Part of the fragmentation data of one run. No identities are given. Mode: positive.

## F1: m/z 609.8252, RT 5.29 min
m/e,int
133.0881,0.121
144.0748,0.133
149.0229,0.292
177.1105,0.092
193.0497,1.000
194.0513,0.112
218.0873,0.072
237.0750,0.288
240.1093,0.074
262.1153,0.064
284.1229,0.090
306.1384,0.062
325.1212,0.089
416.2031,0.065

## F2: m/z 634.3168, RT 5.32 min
m/e,int
133.0844,0.043
144.0758,0.080
149.0248,0.070
177.1121,0.040
193.0504,0.388
194.0536,0.065
195.0574,0.043
237.0758,0.124
416.2158,0.041
634.3180,1.000

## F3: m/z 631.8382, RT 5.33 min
m/e,int
133.0866,0.115
144.0748,0.133
149.0226,0.207
166.0907,0.080
193.0495,1.000
194.0502,0.097
237.0760,0.291
238.0807,0.092
281.1054,0.091
284.1272,0.112
325.1260,0.087

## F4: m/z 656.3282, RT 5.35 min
m/e,int
133.0881,0.059
144.0739,0.049
149.0235,0.085
177.1110,0.057
193.0491,0.469
194.0536,0.058
237.0766,0.156
262.1118,0.084
284.1176,0.064
325.1317,0.064
656.3308,1.000

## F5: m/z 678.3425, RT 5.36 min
m/e,int
149.0212,0.081
166.0907,0.048
193.0501,0.176
237.0737,0.086
281.1035,0.044
306.1370,0.061
678.3392,1.000

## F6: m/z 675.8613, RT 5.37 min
m/e,int
144.0750,0.181
149.0240,0.155
193.0491,1.000
194.0528,0.127
237.0733,0.303
262.1125,0.158
281.0982,0.208
394.6886,0.106

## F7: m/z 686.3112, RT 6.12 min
m/e,int
193.0479,0.081
240.2318,1.000
241.2352,0.277
343.2959,0.175
344.3022,0.074
385.0915,0.048
686.3083,0.142

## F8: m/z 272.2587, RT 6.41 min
m/e,int
104.0712,0.162
272.2589,1.000

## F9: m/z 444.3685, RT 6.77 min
m/e,int
91.0525,0.032
93.0699,0.034
95.0870,0.032
99.0450,0.132
105.0703,0.040
109.1009,0.067
119.0873,0.067
121.1000,0.044
123.1188,0.034
133.0984,0.113
135.1202,0.048
137.1302,0.038
147.1175,0.034
148.1276,0.030
151.1490,0.034
161.1332,0.037
163.1476,0.032
165.1635,0.045
245.2256,0.076
246.2317,0.044
263.2373,0.089
307.2628,1.000
308.2659,0.213
323.2567,0.056
325.2732,0.154
326.2757,0.045
444.3682,0.329

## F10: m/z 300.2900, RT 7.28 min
m/e,int
104.0701,0.178
300.2895,1.000

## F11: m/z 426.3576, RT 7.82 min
m/e,int
95.0849,0.036
109.1013,0.048
121.1031,0.041
149.1325,0.037
307.2636,1.000
308.2656,0.241
309.2660,0.064
426.3579,0.272

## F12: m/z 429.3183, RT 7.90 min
m/e,int
307.2617,0.176
308.2653,0.099
322.3116,0.089
323.3126,0.210
324.3179,0.122
429.3176,1.000

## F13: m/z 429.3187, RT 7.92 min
m/e,int
307.2614,0.097
308.2685,0.054
323.3160,0.090
324.3156,0.061
426.3587,0.040
429.3180,1.000

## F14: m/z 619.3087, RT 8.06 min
m/e,int
499.3575,0.147
617.3618,0.032
619.3065,1.000

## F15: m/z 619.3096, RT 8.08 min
m/e,int
499.3648,0.083
501.3614,0.021
539.3497,0.024
617.3520,0.021
619.3098,1.000

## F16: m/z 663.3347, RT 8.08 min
m/e,int
543.3841,0.044
562.3884,0.021
563.3992,0.018
661.3995,0.040
663.3356,1.000

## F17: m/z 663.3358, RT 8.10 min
m/e,int
543.3898,0.045
544.3932,0.022
561.3962,0.013
661.3860,0.018
663.3365,1.000

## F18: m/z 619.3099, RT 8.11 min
m/e,int
499.3612,0.045
617.3671,0.109
619.3082,1.000

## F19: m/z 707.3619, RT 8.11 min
m/e,int
587.4100,0.027
605.4178,0.028
606.4246,0.033
607.4302,0.073
707.3619,1.000

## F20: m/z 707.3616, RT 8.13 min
m/e,int
587.4081,0.031
605.4402,0.036
606.4211,0.030
607.4274,0.048
707.3615,1.000

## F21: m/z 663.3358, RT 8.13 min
m/e,int
543.3853,0.081
663.3370,1.000

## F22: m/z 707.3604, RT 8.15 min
m/e,int
587.4078,0.035
605.4267,0.034
607.4351,0.041
707.3571,1.000

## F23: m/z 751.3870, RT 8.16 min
m/e,int
631.4385,0.045
649.4454,0.050
650.4581,0.044
651.4566,0.078
751.3872,1.000

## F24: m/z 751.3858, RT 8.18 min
m/e,int
651.4590,0.045
751.3874,1.000

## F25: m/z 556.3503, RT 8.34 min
m/e,int
133.0867,0.075
144.0756,0.113
166.0875,0.050
215.1304,0.057
333.1844,0.046
378.1998,0.043
553.3616,0.068
553.8366,0.042
556.3480,1.000

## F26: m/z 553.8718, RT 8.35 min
m/e,int
133.0864,0.089
144.0793,0.068
177.1134,0.051
215.0879,0.041
215.1309,0.040
221.1382,0.053
289.1600,0.051
333.1853,0.072
377.2124,0.068
385.2525,0.043
551.3555,1.000
552.3599,0.526

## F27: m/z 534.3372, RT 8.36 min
m/e,int
133.0861,0.096
144.0787,0.030
177.1147,0.066
178.1177,0.029
221.1419,0.036
333.1935,0.070
377.2148,0.035
531.3176,0.058
531.8322,0.033
532.3316,0.037
534.3367,1.000

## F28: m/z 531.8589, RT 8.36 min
m/e,int
133.0860,1.000
144.0756,0.350
166.0885,0.294
177.1131,0.670
188.0999,0.285
257.2440,0.245
333.1903,0.427
375.2067,0.229
377.2130,0.356

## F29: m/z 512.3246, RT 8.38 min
m/e,int
133.0860,0.055
144.0784,0.080
177.1113,0.071
221.1379,0.041
289.1601,0.048
377.2102,0.065
509.3072,0.042
509.3381,0.050
512.3243,1.000

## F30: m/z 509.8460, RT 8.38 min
m/e,int
124.0828,0.030
127.0360,0.031
133.0845,0.064
144.0779,0.067
177.1130,0.101
188.1028,0.053
243.1179,0.033
289.1617,0.043
333.1889,0.091
377.2104,0.046
421.2217,0.040
433.1950,0.050
507.3287,1.000
508.3322,0.417

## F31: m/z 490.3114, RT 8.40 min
m/e,int
133.0868,0.054
144.0761,0.038
177.1130,0.068
210.1112,0.025
289.1605,0.028
333.1884,0.062
334.1976,0.027
481.2696,0.035
487.3002,0.033
487.3585,0.030
487.8055,0.026
488.3596,0.028
490.3102,1.000

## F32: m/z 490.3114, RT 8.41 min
m/e,int
133.0854,0.076
134.0898,0.050
177.1133,0.070
221.1371,0.045
289.1578,0.086
333.1911,0.093
375.2032,0.055
377.2073,0.040
481.2577,0.062
487.3544,0.052
487.7916,0.045
488.3586,0.070
490.3105,1.000

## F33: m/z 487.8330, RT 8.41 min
m/e,int
121.0649,0.370
133.0865,1.000
144.0763,0.875
177.1099,0.511
178.1145,0.370
199.0924,0.297
221.1425,0.378
333.1901,0.639
375.2044,0.531
377.2135,0.300
419.2324,0.397
485.3358,0.328

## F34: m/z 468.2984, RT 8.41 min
m/e,int
133.0878,0.060
144.0772,0.061
177.1128,0.070
188.0994,0.040
289.1607,0.112
333.1834,0.084
377.2191,0.042
435.2194,0.046
437.2353,0.040
465.3010,0.063
465.7983,0.033
468.2988,1.000

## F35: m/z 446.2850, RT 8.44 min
m/e,int
133.0877,0.062
144.0755,0.058
177.1098,0.054
283.2621,0.123
289.1566,0.064
333.1848,0.058
421.2323,0.044
443.3344,0.057
444.3351,0.081
446.2842,1.000

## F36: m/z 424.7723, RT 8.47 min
m/e,int
99.0442,0.032
309.2790,0.399
310.2785,0.032
324.3257,1.000
325.3305,0.140
385.1765,0.068
424.7662,0.069

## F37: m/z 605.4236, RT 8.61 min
m/e,int
605.4227,1.000

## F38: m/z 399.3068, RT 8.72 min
m/e,int
309.2788,0.142
310.2791,0.077
341.2617,0.061
399.3067,1.000

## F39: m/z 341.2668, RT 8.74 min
m/e,int
106.0870,0.050
341.2667,1.000

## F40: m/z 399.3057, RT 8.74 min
m/e,int
283.2637,0.052
297.2764,0.053
309.2768,0.139
310.2821,0.049
399.3074,1.000

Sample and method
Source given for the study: Homo sapiens
Instrument: maXis
Preparation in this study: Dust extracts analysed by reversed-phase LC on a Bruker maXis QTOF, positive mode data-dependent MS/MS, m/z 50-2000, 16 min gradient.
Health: no asthma
Material: child mattress dust
Study: Mattress Dust
Tags: asthma
